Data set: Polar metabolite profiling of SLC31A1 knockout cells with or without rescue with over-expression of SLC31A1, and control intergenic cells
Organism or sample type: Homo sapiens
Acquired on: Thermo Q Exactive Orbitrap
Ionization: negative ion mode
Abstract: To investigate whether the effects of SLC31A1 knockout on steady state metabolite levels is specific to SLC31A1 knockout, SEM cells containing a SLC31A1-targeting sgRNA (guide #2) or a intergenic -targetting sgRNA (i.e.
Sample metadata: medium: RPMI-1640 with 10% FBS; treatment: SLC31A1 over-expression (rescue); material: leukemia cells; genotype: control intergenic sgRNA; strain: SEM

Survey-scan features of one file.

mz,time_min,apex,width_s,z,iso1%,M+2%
124.987,4.34,5.2e6,62,-,-,-
306.971,4.34,4.0e6,8,-,-,-
812.920,4.36,2.0e7,35,1,29,13
416.947,4.36,5.4e6,5,-,-,-
162.002,4.36,4.6e6,92,-,-,-
335.017,4.36,3.9e6,4,-,-,-
216.979,4.39,7.8e6,100,-,-,-
257.869,4.39,3.8e6,13,-,-,-
303.974,4.41,4.7e7,104,-,-,-
196.979,4.42,2.8e7,106,-,-,-
257.996,4.42,2.0e7,103,-,-,-
154.996,4.42,5.4e6,51,-,-,-
111.994,4.42,4.3e6,21,-,-,-
134.007,4.42,4.2e6,24,-,-,-
307.003,4.42,3.9e6,46,-,-,-
228.979,4.44,3.7e6,23,-,-,-
258.985,4.44,4.1e8,106,-,-,-
138.986,4.44,4.0e8,79,1,7,5
229.986,4.44,3.4e8,104,-,-,-
152.989,4.44,3.0e8,119,-,-,-
259.977,4.44,2.8e8,104,-,-,-
198.990,4.44,1.2e7,106,-,-,-
123.986,4.44,4.5e6,17,-,-,-
258.004,4.44,3.7e6,5,-,-,-
351.979,4.47,3.5e7,88,-,-,-
242.982,4.47,2.0e7,103,-,-,-
352.971,4.47,1.9e7,105,-,-,-
156.001,4.47,3.6e6,17,-,-,-
227.005,4.50,1.9e7,91,1,14,-
398.956,4.50,7.8e6,13,-,-,-
257.981,4.52,3.0e9,106,-,-,-
169.992,4.52,1.6e8,110,-,-,-
260.980,4.52,3.8e7,103,-,-,-
200.017,4.52,2.3e7,106,-,-,-
205.986,4.52,1.2e7,102,-,-,-
274.980,4.52,9.6e6,74,-,-,-
203.995,4.52,8.2e6,105,-,-,-
260.987,4.55,2.1e7,48,-,-,-
230.981,4.55,9.7e6,42,-,-,-
257.963,4.55,8.8e6,38,-,-,-
198.002,4.55,4.1e6,32,-,-,-
154.993,4.55,3.7e6,37,-,-,-
153.997,4.58,6.7e8,108,-,-,-
139.989,4.58,2.6e7,10,-,-,-
199.010,4.58,1.9e7,105,-,-,-
350.975,4.60,2.0e8,106,-,-,-
277.996,4.60,6.6e6,16,-,-,-
230.990,4.60,4.3e7,102,-,-,-
257.971,4.60,2.2e7,32,-,-,-
204.979,4.60,7.4e6,95,-,-,-
233.981,4.60,6.6e6,36,-,-,-
305.970,4.60,5.1e6,25,-,-,-
394.923,4.60,4.5e6,40,-,-,-
273.976,4.62,5.6e7,104,-,-,-
259.984,4.63,3.0e8,106,-,-,-
197.986,4.63,1.4e8,110,-,-,-
257.993,4.63,1.5e7,32,-,-,-
245.981,4.63,4.9e6,5,-,-,-
307.989,4.66,9.7e7,103,-,-,-
123.999,4.66,1.1e7,86,-,-,-
304.978,4.66,7.5e6,92,-,-,-
352.981,4.66,4.4e6,54,-,-,-
309.985,4.67,8.8e6,98,-,-,-
231.989,4.68,2.9e7,103,-,-,-
257.967,4.68,2.5e7,102,-,-,-
306.967,4.68,7.1e6,70,-,-,-
175.010,4.68,5.4e6,38,-,-,-
258.004,4.68,4.2e6,11,-,-,-
261.980,4.71,2.6e7,103,-,-,-
213.992,4.71,1.8e7,105,-,-,-
172.023,4.71,9.5e6,106,-,-,-
199.982,4.71,7.6e6,89,-,-,-
260.993,4.73,5.9e7,100,-,-,-
87.885,4.74,2.2e7,35,-,-,-
791.013,4.74,5.1e6,8,-,-,-
394.751,4.74,4.2e6,13,-,-,-
257.872,4.76,4.3e6,24,-,-,-
258.000,4.79,8.0e6,16,-,-,-
171.987,4.79,7.9e6,106,-,-,-
261.996,4.81,1.0e7,60,-,-,-
232.993,4.84,5.1e6,3,-,-,-
395.173,4.87,4.8e6,30,-,-,-
154.003,4.87,4.5e6,6,-,-,-
258.092,4.87,4.5e6,33,-,-,-
308.981,4.89,6.3e7,103,-,-,-
151.981,4.89,8.8e6,110,-,-,-
395.053,4.89,3.9e6,8,-,-,-
87.885,4.92,2.5e7,13,-,-,-
139.989,4.92,2.4e7,10,-,-,-
277.975,4.92,7.3e6,20,-,-,-
353.974,4.92,4.2e6,44,-,-,-
394.908,4.92,3.9e6,19,-,-,-
122.991,4.95,5.9e7,8,-,-,-
153.992,4.95,1.0e7,16,-,-,-
257.959,4.95,4.1e6,5,-,-,-
225.997,4.95,3.6e6,12,-,-,-
154.996,4.97,6.0e6,16,-,-,-
306.985,5.00,7.4e8,104,-,-,-
155.993,5.00,3.2e7,106,-,-,-
138.020,5.00,3.1e7,49,-,-,-
